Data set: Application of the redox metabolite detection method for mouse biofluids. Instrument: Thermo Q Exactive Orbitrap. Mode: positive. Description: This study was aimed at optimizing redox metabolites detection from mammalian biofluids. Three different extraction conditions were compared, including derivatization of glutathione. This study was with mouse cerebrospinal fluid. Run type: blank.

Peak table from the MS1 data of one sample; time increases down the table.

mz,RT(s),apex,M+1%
307.040,394,3.5e4,-
132.102,395,4.5e4,-
341.397,395,4.4e4,-
289.273,395,3.8e4,-
242.284,395,3.7e4,-
381.104,395,3.5e4,-
227.200,395,3.2e4,-
74.098,397,3.9e4,-
276.144,397,3.9e4,-
316.284,397,3.7e4,-
176.092,397,3.7e4,-
136.076,397,3.6e4,-
125.082,397,3.6e4,-
109.101,397,3.1e4,-
603.465,397,3.0e4,-
180.159,398,3.6e4,-
206.067,400,4.6e4,-
226.159,400,4.0e4,-
170.118,400,3.6e4,-
220.182,400,2.6e4,-
126.066,402,4.3e4,-
196.181,402,3.8e4,-
235.154,403,5.3e4,-
190.050,403,5.1e4,-
708.487,403,5.0e4,-
74.060,403,4.9e4,-
142.086,403,4.7e4,-
168.123,403,4.1e4,-
137.107,403,3.7e4,-
422.337,403,3.7e4,-
364.342,403,3.4e4,-
159.100,405,4.7e4,-
358.201,405,3.3e4,-
144.102,405,3.2e4,-
163.098,406,4.9e4,-
315.007,408,6.6e4,-
434.038,408,4.8e4,-
195.185,408,4.1e4,-
212.117,408,4.1e4,-
212.062,408,3.7e4,-
